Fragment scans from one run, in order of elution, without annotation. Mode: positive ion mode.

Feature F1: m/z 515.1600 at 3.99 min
479.0905(25), 477.3340(52), 475.2470(29), 458.1779(24), 453.1799(22), 433.0982(27), 423.1025(25), 177.0560(100), 145.0297(30), 121.0626(23)

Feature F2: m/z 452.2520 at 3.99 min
415.1792(26), 414.0850(25), 413.2685(37), 385.0880(34), 373.1046(50), 293.2118(32), 289.0885(22), 193.1227(30), 175.1144(26), 124.0392(100)

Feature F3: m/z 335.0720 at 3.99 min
320.2210(29), 319.1510(21), 318.0951(19), 317.0977(100), 297.0902(21), 295.1190(20), 293.1367(27), 269.0979(23), 181.0488(66), 153.0594(19)

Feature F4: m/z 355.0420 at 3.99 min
341.1204(81), 322.2019(43), 317.0597(85), 313.1208(31), 311.1078(40), 294.2459(60), 283.1144(84), 257.0947(100), 239.0878(39), 215.0868(62)

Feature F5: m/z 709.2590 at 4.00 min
568.4232(46), 421.1362(41), 421.1121(100), 421.0934(43), 403.1045(34), 386.1197(49), 351.1697(37), 329.0815(41), 241.0567(40), 239.0921(33)

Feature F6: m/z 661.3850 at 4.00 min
416.0779(100), 415.0705(51), 404.1274(25), 387.0771(78), 381.1176(33), 372.0869(31), 246.0885(63), 178.0633(25), 177.0543(86), 145.0322(29)

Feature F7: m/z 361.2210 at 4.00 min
345.1589(43), 344.1445(65), 326.1406(49), 317.1658(19), 316.1560(68), 303.1259(35), 298.1427(41), 162.0544(100), 155.1068(20), 109.1030(21)

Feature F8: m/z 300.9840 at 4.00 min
262.9956(43), 262.9843(89), 261.1600(67), 218.9908(29), 216.9792(100), 181.0514(33), 177.0510(60), 151.0417(37), 120.0784(44), 91.0552(32)

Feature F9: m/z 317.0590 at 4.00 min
302.2107(14), 299.1436(41), 298.1447(100), 280.1306(15), 232.0707(13), 232.0564(11), 215.0523(13), 214.0486(38), 202.0504(12), 186.0569(25)

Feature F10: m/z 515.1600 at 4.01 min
497.2328(9), 496.3046(10), 463.2893(9), 416.0825(10), 401.1676(9), 178.0595(12), 177.0550(100), 146.0303(13), 145.0283(53), 117.0322(9)

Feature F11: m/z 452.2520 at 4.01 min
435.1353(19), 434.1199(20), 426.3515(25), 411.2582(32), 409.1844(23), 386.0906(41), 372.0890(33), 354.2321(100), 124.0407(58), 81.0351(33)

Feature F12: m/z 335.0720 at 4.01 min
320.1849(55), 319.2321(55), 301.1808(62), 297.1249(100), 295.1056(52), 294.2417(67), 277.2115(72), 277.1014(51), 276.2324(62), 211.0772(52)

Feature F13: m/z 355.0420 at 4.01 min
341.1146(9), 311.1068(10), 302.2130(11), 295.2440(21), 294.2435(100), 283.1116(8), 277.2212(10), 276.2316(18), 257.0959(8), 215.0851(10)

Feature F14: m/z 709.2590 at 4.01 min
663.2634(7), 650.1754(7), 480.1272(6), 422.1102(26), 421.1107(100), 403.0930(19), 386.1182(5), 331.0234(8), 262.1469(7), 177.0562(6)

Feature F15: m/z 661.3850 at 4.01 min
642.4557(27), 620.0922(26), 463.0674(20), 417.0735(27), 416.0780(33), 391.1047(23), 387.0728(100), 271.1009(24), 246.0871(28), 177.0569(42)

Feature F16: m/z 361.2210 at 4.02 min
347.1812(31), 345.1598(50), 344.1483(73), 321.1624(100), 316.1543(92), 303.1241(35), 298.1479(53), 279.1145(35), 214.0535(42), 162.0523(34)

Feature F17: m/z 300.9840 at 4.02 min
283.1516(64), 263.0832(66), 261.1606(78), 242.0271(59), 241.0940(53), 239.0776(81), 216.1345(64), 216.1188(100), 181.0344(66), 119.0866(95)

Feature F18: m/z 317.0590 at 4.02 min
302.2130(100), 299.1479(28), 298.1443(87), 280.1149(29), 279.1192(28), 277.1006(29), 273.0691(33), 271.1119(30), 214.0493(40), 207.1099(31)

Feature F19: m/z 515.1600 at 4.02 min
499.2666(21), 490.1827(21), 472.1589(22), 471.1494(30), 469.2480(22), 378.2238(25), 287.1127(23), 243.0815(23), 177.0559(100), 145.0308(62)

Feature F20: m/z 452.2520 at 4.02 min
413.2713(11), 369.1346(12), 355.2284(14), 354.2292(100), 347.2110(10), 322.0317(11), 314.1956(40), 239.0578(10), 159.0881(9), 124.0407(14)

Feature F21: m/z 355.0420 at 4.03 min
337.1585(5), 313.0873(10), 302.2179(5), 302.2008(9), 295.2448(19), 294.2423(100), 283.1132(4), 277.2174(13), 276.2348(20), 215.0815(9)

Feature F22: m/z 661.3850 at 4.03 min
645.2321(100), 571.1343(70), 523.1191(99), 518.1035(87), 499.1027(79), 373.0612(90), 291.1010(64), 215.0348(70), 191.0725(64), 102.0975(69)

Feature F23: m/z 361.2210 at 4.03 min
346.0971(36), 344.1562(23), 329.0905(28), 323.1409(23), 322.1643(23), 321.1639(100), 321.1178(25), 281.0717(43), 279.0317(75), 219.0654(37)

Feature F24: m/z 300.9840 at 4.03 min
285.1194(80), 285.0880(30), 274.0619(48), 274.0483(45), 267.0772(35), 267.0058(23), 260.0574(27), 257.1270(100), 242.0263(23), 198.9660(27)

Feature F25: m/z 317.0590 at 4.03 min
317.0588(26), 302.2162(16), 301.1541(18), 300.1597(100), 299.1650(16), 280.1163(15), 279.1024(16), 279.0313(50), 239.0854(30), 174.0563(40)

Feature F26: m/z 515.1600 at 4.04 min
499.0924(52), 497.2726(42), 481.2152(32), 436.3067(23), 401.2195(22), 339.1842(29), 215.0686(22), 177.0534(100), 165.0947(23), 145.0263(99)

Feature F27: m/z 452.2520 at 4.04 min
435.1861(9), 434.1788(31), 433.1806(100), 390.1993(12), 390.1828(9), 389.1902(48), 371.1773(11), 354.2245(11), 292.0957(14), 281.0676(13)

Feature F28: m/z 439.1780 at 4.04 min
422.1801(22), 421.1806(100), 403.1694(27), 378.1942(14), 377.1909(66), 375.1770(14), 359.1778(6), 349.1939(19), 267.0798(21), 239.0840(10)

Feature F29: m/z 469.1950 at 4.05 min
452.2062(6), 451.1894(38), 441.1483(7), 434.1852(20), 433.1795(100), 405.1831(8), 390.1922(10), 389.1898(42), 371.1831(10), 267.0826(8)

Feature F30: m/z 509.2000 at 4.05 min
492.1828(13), 491.1871(24), 474.1774(24), 473.1754(100), 470.1075(12), 469.1224(10), 453.1113(13), 445.1792(18), 429.1912(16), 267.0873(11)

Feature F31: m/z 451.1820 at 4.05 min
435.2088(16), 434.1841(19), 433.1795(100), 413.1893(23), 409.1896(19), 405.1852(19), 390.1911(17), 389.1917(48), 354.2268(11), 267.0815(21)

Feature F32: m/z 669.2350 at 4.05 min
669.2321(11), 572.1849(4), 566.1560(5), 482.1478(4), 443.1627(3), 332.0855(18), 331.0813(100), 303.0709(5), 177.0572(13), 145.0293(4)

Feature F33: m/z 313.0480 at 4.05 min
294.0409(100), 285.1078(37), 275.0899(29), 266.0449(81), 253.0881(97), 231.0332(27), 227.0819(26), 225.0872(42), 221.0563(31), 161.0608(34)

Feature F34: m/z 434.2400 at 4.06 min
419.1675(85), 417.2298(81), 417.1369(87), 391.1091(87), 363.1906(67), 300.1532(68), 211.0661(93), 179.0668(69), 165.0590(74), 124.0397(100)

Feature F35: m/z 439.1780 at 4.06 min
421.1793(100), 403.1659(19), 401.1406(15), 399.1393(19), 397.2538(15), 377.1910(61), 375.1767(19), 349.2008(25), 267.0829(21), 266.0634(16)

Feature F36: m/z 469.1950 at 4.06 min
452.2308(80), 451.1737(79), 395.0063(84), 389.2302(78), 357.1597(100), 333.1606(96), 313.0186(80), 303.1135(83), 242.1329(77), 120.9696(90)

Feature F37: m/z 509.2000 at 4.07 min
490.2797(49), 469.0959(63), 464.1646(62), 463.1650(80), 431.1094(51), 430.1956(82), 429.1855(100), 330.1428(52), 323.0965(67), 304.0988(77)

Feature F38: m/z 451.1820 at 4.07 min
434.2459(21), 433.1385(12), 413.1371(16), 293.2082(25), 211.1328(33), 193.1209(40), 157.1238(18), 157.1028(15), 139.1134(12), 124.0406(100)

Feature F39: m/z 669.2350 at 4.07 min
652.3262(27), 573.0420(20), 485.0176(21), 432.4142(24), 405.0881(37), 331.0766(100), 255.0756(19), 177.0533(32), 145.0336(29), 145.0260(39)

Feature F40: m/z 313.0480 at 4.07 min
297.1866(47), 283.1702(77), 267.0562(50), 257.1496(52), 253.0973(49), 241.0928(49), 231.0300(57), 226.0319(59), 206.0029(46), 139.9949(100)

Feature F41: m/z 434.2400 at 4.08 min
394.2951(77), 393.3011(100), 379.1947(34), 355.2404(79), 316.0572(43), 234.1437(33), 226.0365(34), 183.0975(33), 124.0397(97), 69.0676(37)

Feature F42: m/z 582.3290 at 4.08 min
567.2455(7), 565.2197(6), 565.1479(5), 551.2457(6), 518.2054(9), 427.0673(6), 322.1404(6), 184.0729(100), 177.0588(5), 177.0430(7)

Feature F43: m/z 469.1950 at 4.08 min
453.2615(100), 432.1917(86), 430.0770(72), 429.1224(81), 417.0478(88), 389.0394(81), 382.1378(76), 268.0840(73), 215.1238(66), 181.0020(71)

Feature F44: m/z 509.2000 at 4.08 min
464.2078(70), 452.1476(81), 392.0119(81), 338.0229(70), 325.0876(88), 291.0869(73), 245.1109(81), 209.1273(75), 197.0702(92), 180.0354(100)

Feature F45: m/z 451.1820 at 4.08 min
436.2207(26), 435.2343(31), 435.1631(39), 433.2191(54), 413.2541(33), 413.1091(32), 405.1894(26), 211.1337(37), 171.0963(25), 124.0407(100)

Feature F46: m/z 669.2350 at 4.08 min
643.1985(53), 634.1362(59), 616.2070(52), 597.3790(48), 539.3642(65), 489.0931(45), 312.1417(71), 301.0766(60), 177.0550(100), 145.0295(50)

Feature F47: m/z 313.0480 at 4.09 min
295.1369(24), 295.1224(46), 275.0428(24), 274.0395(100), 267.1215(39), 253.1012(38), 188.9056(30), 182.0164(29), 139.9903(25), 130.0676(31)

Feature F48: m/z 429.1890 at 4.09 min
391.1686(57), 389.1838(49), 387.1773(100), 387.1405(79), 383.1824(54), 369.1446(52), 344.1511(91), 227.0375(51), 151.0758(61), 133.0939(72)

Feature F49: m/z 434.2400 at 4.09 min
417.1875(77), 395.1122(50), 393.3098(68), 393.1091(87), 353.2248(67), 338.2322(52), 321.2168(80), 311.1636(52), 259.0522(73), 124.0408(100)

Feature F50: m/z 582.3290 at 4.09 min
565.1803(30), 564.1808(35), 538.1581(26), 516.7966(38), 433.1088(28), 416.2293(26), 313.0544(40), 268.0798(20), 216.1172(34), 184.0750(100)

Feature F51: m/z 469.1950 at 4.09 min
431.1253(69), 429.0873(63), 411.1496(86), 410.1004(63), 401.1055(77), 398.0088(76), 259.1424(57), 255.0296(63), 199.1177(100), 181.0498(60)

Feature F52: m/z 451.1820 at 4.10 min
411.0601(65), 409.1548(60), 405.2026(81), 371.0696(72), 363.0320(100), 340.0809(66), 333.0906(73), 325.0478(80), 307.0673(56), 189.0975(86)

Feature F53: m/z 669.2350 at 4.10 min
633.2928(29), 629.2925(25), 527.1622(23), 364.1648(39), 302.0753(23), 301.0677(100), 284.0563(24), 177.0563(25), 147.0470(23), 91.0517(27)

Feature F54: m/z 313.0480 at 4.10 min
297.1289(69), 296.0808(40), 295.1111(45), 286.1351(42), 285.1165(43), 279.1190(33), 271.0914(35), 241.1024(100), 227.0777(52), 189.9099(38)

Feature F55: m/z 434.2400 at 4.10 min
419.2108(75), 418.1893(86), 417.2766(97), 397.1280(96), 396.2728(83), 393.1487(75), 355.2393(77), 350.1708(72), 338.2348(100), 184.9463(70)

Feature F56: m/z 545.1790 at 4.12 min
507.1624(5), 208.0690(10), 207.0651(100), 177.0565(14), 176.0396(8), 175.0399(61), 147.0454(16), 147.0361(5), 145.0272(8), 119.0479(6)

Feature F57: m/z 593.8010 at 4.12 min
582.1146(18), 577.1794(23), 546.2390(28), 514.0880(100), 493.1100(19), 375.1665(25), 351.1348(31), 313.1221(27), 182.0744(33), 181.0449(21)

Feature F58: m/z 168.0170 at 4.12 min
157.0905(48), 157.0775(17), 156.0938(18), 155.0849(18), 154.0759(18), 130.0091(100), 127.0541(51), 96.9631(19), 88.9820(32), 86.0199(31)

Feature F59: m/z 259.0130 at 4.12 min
231.1456(64), 227.0762(64), 220.9949(61), 217.0730(83), 213.0893(63), 212.0889(100), 173.0349(79), 151.0387(92), 145.0862(76), 133.0034(83)

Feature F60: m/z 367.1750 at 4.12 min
351.1779(100), 351.1212(58), 349.1564(49), 339.1201(61), 327.0821(55), 327.0520(49), 315.0894(79), 311.1250(54), 307.0947(48), 279.1026(56)

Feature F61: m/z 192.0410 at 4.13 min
164.1047(50), 151.0529(43), 149.0249(100), 148.0786(39), 148.0693(36), 146.0949(20), 120.0811(83), 119.0633(36), 118.0645(21), 91.0571(20)

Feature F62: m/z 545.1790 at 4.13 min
333.0963(4), 315.0874(5), 208.0685(10), 207.0655(100), 177.0509(18), 176.0412(4), 175.0391(86), 147.0443(26), 145.0294(12), 119.0486(14)

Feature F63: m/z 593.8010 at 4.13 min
558.1803(28), 545.2037(26), 515.0763(36), 514.0912(100), 499.1214(30), 440.6881(27), 371.2182(29), 351.1284(53), 271.1111(25), 184.0752(44)

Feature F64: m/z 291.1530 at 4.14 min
274.2202(49), 263.0802(46), 254.1041(95), 251.0875(48), 251.0269(59), 222.9523(86), 221.1117(36), 204.9500(100), 166.9205(41), 136.0624(60)

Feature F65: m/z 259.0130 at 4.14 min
243.0664(86), 241.1626(42), 241.0668(55), 222.0446(58), 219.0544(93), 187.0708(64), 165.0629(42), 157.0665(100), 145.1147(89), 133.0034(47)

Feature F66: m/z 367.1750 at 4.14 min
367.1796(89), 351.1728(53), 349.1608(51), 349.1449(42), 329.1756(60), 328.0742(44), 327.0842(100), 327.0504(40), 281.1001(49), 207.0609(42)

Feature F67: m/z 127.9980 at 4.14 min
115.0572(75), 103.0552(32), 102.0498(56), 90.0464(100)

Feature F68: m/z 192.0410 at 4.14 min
151.0565(16), 151.0335(9), 149.0247(100), 135.0386(9), 134.0604(13), 131.0891(12), 121.9721(11), 117.0714(19), 113.9636(30), 72.9371(19)

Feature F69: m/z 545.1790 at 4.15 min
529.3223(7), 489.1418(8), 208.0643(12), 207.0659(100), 177.0599(11), 177.0468(7), 176.0463(16), 175.0390(66), 147.0457(29), 119.0475(20)

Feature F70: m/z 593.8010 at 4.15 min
545.0129(100), 508.2243(49), 477.2252(51), 403.1887(61), 390.0789(60), 378.6722(50), 322.9454(50), 296.0750(52), 181.0461(92), 117.0289(54)

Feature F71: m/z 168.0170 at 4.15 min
154.0788(14), 130.0080(100), 128.9485(19), 128.0684(11), 127.0565(21), 107.0515(10), 96.9615(24), 88.9815(35), 86.0190(30), 78.9974(35)

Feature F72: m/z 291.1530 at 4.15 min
274.2151(100), 253.0599(18), 251.0811(18), 250.0269(18), 249.0634(15), 235.0803(18), 222.9559(15), 204.9480(24), 181.0526(16), 136.0632(16)

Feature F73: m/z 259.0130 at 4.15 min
245.1098(66), 229.0817(75), 220.0601(97), 217.1233(72), 185.1315(80), 176.0455(88), 162.0213(100), 155.0877(67), 132.9980(73), 108.0908(66)

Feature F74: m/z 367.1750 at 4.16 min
351.1765(70), 351.1393(23), 350.1637(24), 349.1609(95), 329.1763(75), 329.1629(28), 327.0762(100), 327.0444(30), 325.1496(23), 211.1156(23)

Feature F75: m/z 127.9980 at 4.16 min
115.0513(51), 113.9686(38), 105.0328(44), 102.0500(80), 92.8776(27), 91.0544(100), 77.0370(27), 76.0302(29), 72.9355(32)

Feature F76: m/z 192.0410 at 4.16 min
173.1320(28), 163.0802(32), 155.0247(26), 153.0798(31), 151.0782(33), 151.0559(71), 149.0220(100), 113.9622(76), 96.0786(29), 72.9363(33)

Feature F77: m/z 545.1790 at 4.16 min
208.0710(10), 207.0642(100), 177.0509(13), 175.0392(54), 147.0442(18), 145.0298(9), 129.0314(4), 119.0481(12), 115.0832(5), 91.0550(5)

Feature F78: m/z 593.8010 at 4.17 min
575.2980(57), 575.2599(100), 531.2941(60), 497.2795(73), 431.1407(61), 399.1402(65), 369.9852(64), 364.0454(66), 306.0761(54), 237.1614(73)

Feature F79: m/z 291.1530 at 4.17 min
275.2023(26), 273.1862(99), 255.1778(32), 253.1608(28), 253.0961(100), 249.0399(34), 209.1042(65), 191.0663(35), 169.1056(28), 161.0617(29)

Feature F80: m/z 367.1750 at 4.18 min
352.1285(42), 351.1757(100), 349.1628(42), 331.1444(23), 328.0803(24), 327.0876(30), 327.0728(27), 325.0964(22), 307.1862(37), 215.0847(60)

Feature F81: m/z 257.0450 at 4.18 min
241.0446(69), 217.1004(27), 215.0878(36), 201.0484(25), 193.8106(44), 175.0884(100), 157.9256(24), 135.0849(33), 93.0116(44), 66.0576(30)

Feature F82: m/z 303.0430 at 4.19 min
255.1150(12), 243.0808(11), 225.0769(30), 216.0717(16), 215.0703(100), 211.1425(13), 199.0887(10), 187.0757(19), 183.0430(34), 155.0498(9)

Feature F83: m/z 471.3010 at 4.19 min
471.3045(100), 457.1402(5), 433.1519(6), 372.2269(9), 371.2181(32), 331.1912(7), 319.0981(6), 231.1722(5), 202.1069(10), 151.0410(5)

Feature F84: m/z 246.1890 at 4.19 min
230.1058(19), 229.9922(5), 229.1016(100), 228.2335(11), 225.0819(5), 209.0792(5), 188.9055(8), 185.0771(5), 173.0759(11), 144.9203(6)

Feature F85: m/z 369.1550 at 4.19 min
352.1749(33), 351.1766(100), 333.1842(18), 331.1501(23), 329.1321(20), 327.0902(47), 283.1123(16), 270.1521(19), 229.1012(33), 100.9635(16)

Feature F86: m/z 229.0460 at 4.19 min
229.0488(74), 214.0875(53), 201.0435(60), 198.2099(63), 190.0348(63), 189.0563(84), 183.1255(63), 160.9157(100), 156.9987(69), 144.0623(52)

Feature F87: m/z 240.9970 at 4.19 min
218.0961(46), 212.0635(47), 201.0747(100), 201.0362(43), 199.0860(62), 199.0547(65), 191.8722(52), 187.1149(47), 183.0614(66), 181.0444(54)

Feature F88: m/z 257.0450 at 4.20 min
243.0509(68), 241.0724(70), 240.0850(100), 239.0479(76), 218.0627(79), 187.1073(73), 175.0885(78), 173.1276(76), 145.0631(74), 93.0111(63)

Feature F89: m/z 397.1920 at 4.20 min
397.1863(57), 357.2093(59), 357.1956(48), 357.1718(79), 356.1689(77), 355.1742(83), 355.1483(100), 337.1598(49), 319.1466(59), 181.0499(65)

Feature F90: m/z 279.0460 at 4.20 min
241.0489(10), 239.0850(11), 239.0377(6), 237.0685(12), 202.0561(14), 201.0459(100), 199.0641(7), 195.1310(7), 181.0477(7)

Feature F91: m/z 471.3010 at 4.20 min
455.1947(92), 453.2032(99), 430.0758(75), 429.1191(62), 411.1063(61), 385.0329(100), 344.6570(77), 310.0804(77), 298.1351(92), 147.0410(72)

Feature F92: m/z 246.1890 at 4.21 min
217.0451(75), 205.0469(63), 189.0535(95), 188.9111(56), 160.0838(46), 146.0688(33), 145.0699(36), 145.0620(41), 127.0532(61), 117.0717(100)

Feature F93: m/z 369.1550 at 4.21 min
351.1765(100), 337.1609(39), 337.1450(18), 329.1002(55), 327.0886(33), 319.1404(21), 315.1358(20), 309.0758(18), 301.1421(23), 282.9774(17)

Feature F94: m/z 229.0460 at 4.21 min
212.1274(62), 203.0694(47), 189.0509(69), 174.0332(100), 173.0824(57), 168.9557(49), 148.9092(52), 131.0453(71), 117.0683(45), 115.0538(46)

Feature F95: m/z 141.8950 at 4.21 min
128.0613(10), 117.0691(6), 116.0594(5), 115.0536(15), 105.0731(6), 103.9559(14), 102.9616(5), 102.0139(100), 61.0626(7), 60.9873(15)

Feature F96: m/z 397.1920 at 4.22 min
381.1508(62), 357.2032(91), 357.1770(82), 356.0998(100), 355.1333(71), 355.0760(63), 335.1798(90), 319.1457(67), 227.0862(70), 131.0843(71)

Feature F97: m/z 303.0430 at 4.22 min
287.2008(60), 286.1540(39), 285.1511(44), 269.1883(100), 265.1031(49), 265.0533(43), 261.0768(74), 245.0692(33), 223.8636(37), 217.0820(42)

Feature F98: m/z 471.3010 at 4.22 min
471.3032(61), 463.1952(67), 438.1871(64), 433.1888(60), 431.2194(56), 431.1522(54), 359.1626(100), 277.1472(63), 261.0784(56), 242.0196(56)

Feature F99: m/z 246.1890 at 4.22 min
244.2131(58), 215.0717(70), 209.0973(94), 207.0663(60), 201.1106(62), 188.9070(100), 186.0568(96), 184.2068(63), 145.9968(80), 144.9159(83)

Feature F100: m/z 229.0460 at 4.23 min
229.0500(73), 215.0973(100), 206.0141(46), 197.1339(48), 191.0298(44), 189.9358(70), 183.1187(61), 171.0843(49), 145.1024(70), 133.1006(72)

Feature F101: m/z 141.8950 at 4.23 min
128.0616(6), 127.0536(5), 120.0202(4), 117.0705(14), 115.0560(16), 103.9668(4), 103.9578(18), 103.0123(2), 102.0137(100), 60.9874(16)

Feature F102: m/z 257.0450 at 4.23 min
245.0509(28), 240.0840(25), 239.0880(100), 228.0464(26), 219.0588(36), 217.0461(36), 214.0702(39), 179.0139(26), 157.0988(23), 133.0007(32)

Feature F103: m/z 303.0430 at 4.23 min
286.0529(35), 285.1872(36), 284.0530(51), 269.1924(30), 265.1016(100), 265.0871(33), 265.0679(31), 242.0959(41), 223.0533(46), 215.0735(28)

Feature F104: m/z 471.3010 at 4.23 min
455.2448(83), 429.1790(56), 427.0924(60), 424.4397(61), 412.0604(59), 391.1789(68), 382.0656(64), 272.0677(84), 269.0944(100), 204.1524(68)

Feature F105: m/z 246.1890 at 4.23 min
209.0766(51), 209.0378(54), 206.9166(69), 206.0390(59), 205.0591(93), 193.0528(76), 188.9046(59), 184.2069(100), 154.0716(63), 145.0685(49)

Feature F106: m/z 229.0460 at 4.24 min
216.0422(42), 200.0423(41), 190.0155(70), 189.0519(56), 188.0522(100), 187.9928(39), 185.1005(55), 174.9630(57), 146.9768(51), 131.0839(37)

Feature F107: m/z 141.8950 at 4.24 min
130.0762(7), 128.0616(7), 127.0530(14), 120.0237(6), 117.0728(9), 115.0551(10), 103.9542(16), 102.0141(100), 60.9876(27), 60.0157(6)

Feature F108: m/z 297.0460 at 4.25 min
279.0801(100), 269.1045(32), 269.0825(58), 268.0994(25), 255.1110(27), 251.0994(28), 251.0815(38), 241.0846(67), 239.0806(63), 101.0145(23)

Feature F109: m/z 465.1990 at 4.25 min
465.2051(78), 448.2010(31), 447.1953(100), 437.2190(8), 437.1964(8), 429.1866(7), 419.1968(7), 403.2021(9), 383.1456(6), 262.7398(6)

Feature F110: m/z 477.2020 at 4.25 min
477.2076(100), 459.2003(4), 450.2118(11), 449.2111(61), 431.2022(6), 421.2126(8), 403.2037(4), 315.1768(4), 314.1804(9), 278.1618(4)

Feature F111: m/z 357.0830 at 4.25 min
315.1119(12), 313.1237(15), 312.1114(12), 311.1095(100), 285.0988(11), 279.0626(18), 277.0641(14), 276.0397(16), 236.1137(13), 227.0437(15)

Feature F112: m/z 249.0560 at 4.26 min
219.0656(100), 218.0567(75), 210.2455(70), 209.0418(100), 207.0275(69), 205.0407(81), 190.0616(79), 188.9044(95), 166.9496(95), 121.1042(72)

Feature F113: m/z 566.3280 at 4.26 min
548.2744(2), 547.2836(4), 511.3044(3), 488.1440(2), 299.0639(4), 185.0760(9), 184.0735(100), 143.0538(3), 124.9990(4), 86.0963(5)

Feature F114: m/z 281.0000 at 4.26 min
243.0846(83), 241.1020(100), 239.0766(35), 225.0697(43), 224.0971(41), 223.0887(60), 221.0857(33), 202.0489(79), 199.0917(57), 192.0817(40)

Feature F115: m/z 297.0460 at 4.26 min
281.0520(18), 279.1222(24), 279.1101(24), 269.0792(20), 257.0958(100), 255.0786(22), 239.0871(19), 219.0215(17), 211.1084(18), 193.0930(17)

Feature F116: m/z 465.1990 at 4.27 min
425.1219(78), 423.0981(70), 406.1918(72), 405.0968(89), 373.1985(64), 321.1074(87), 279.1161(68), 272.1494(65), 223.0129(65), 181.1049(100)

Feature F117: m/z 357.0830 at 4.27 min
342.1327(40), 341.2170(35), 341.1524(50), 319.1791(57), 314.1304(49), 313.1297(100), 311.1099(81), 277.0910(43), 228.0412(41), 200.0457(51)

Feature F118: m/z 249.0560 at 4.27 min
236.1432(46), 219.0659(100), 218.0600(55), 206.9188(56), 191.0698(84), 188.9030(83), 179.0520(42), 170.0888(49), 145.0667(40), 131.0820(38)

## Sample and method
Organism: Lecanicillium psalliotae
Instrument: Xevo TQ MS
Study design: Pure cultures of the hyperparasitic fungus Lecanicillium psalliotae were grown on different solid substrates (oats, brown rice, white rice, coffee) to compare their metabolite profiles. Runs include blanks and a pooled QC.
This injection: strain: H35; medium: brown rice
Project: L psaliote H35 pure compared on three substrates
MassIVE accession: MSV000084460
